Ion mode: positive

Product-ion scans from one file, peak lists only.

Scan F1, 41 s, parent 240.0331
peak_mz:
80.9480; 82.9451; 98.9191; 120.0032; 138.9680; 158.0302
Rel. Int.:
1073; 259; 551; 433; 361; 10000

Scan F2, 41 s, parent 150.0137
peak_mz:
62.9818; 120.0032; 150.0138
Rel. Int.:
1991; 5269; 10000

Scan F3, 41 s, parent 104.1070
peak_mz:
60.0808; 104.1070
Rel. Int.:
468; 10000

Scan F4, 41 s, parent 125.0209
peak_mz:
63.0476; 65.0084; 75.0997; 102.0092; 102.0221; 119.0191; 120.0197; 125.0209
Rel. Int.:
899; 801; 1372; 1646; 1763; 4238; 10000; 3767

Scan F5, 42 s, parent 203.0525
peak_mz:
203.0527
Rel. Int.:
10000

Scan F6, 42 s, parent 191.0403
peak_mz:
62.9817; 173.0299; 191.0405
Rel. Int.:
175; 816; 10000

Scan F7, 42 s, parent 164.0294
peak_mz:
62.9817; 80.9479; 82.9450; 120.0032; 164.0295
Rel. Int.:
3525; 187; 175; 7593; 10000

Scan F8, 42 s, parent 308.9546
peak_mz:
80.9478; 82.9449; 132.9872; 135.0029; 166.0839; 173.0296; 191.0403; 191.0766; 192.9615; 250.9203
Rel. Int.:
3972; 984; 4146; 10000; 3538; 232; 8140; 2074; 239; 300

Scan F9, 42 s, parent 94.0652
peak_mz:
62.0238; 71.0291; 80.0343; 94.0652
Rel. Int.:
152; 781; 76; 10000

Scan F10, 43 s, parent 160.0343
peak_mz:
60.0808; 101.0597; 116.0471; 160.0346
Rel. Int.:
66; 97; 964; 10000

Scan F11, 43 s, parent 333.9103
peak_mz:
80.9479; 82.9449; 134.0189; 135.0029; 136.0062; 160.0345; 162.0502; 164.0294; 214.0062; 217.9938; 274.0612; 275.9510; 292.0620
Rel. Int.:
597; 370; 504; 2783; 480; 10000; 5669; 1039; 231; 362; 372; 261; 276

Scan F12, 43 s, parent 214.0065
peak_mz:
96.9218; 98.9190; 159.9957; 195.9958; 214.0065
Rel. Int.:
145; 101; 58; 97; 10000
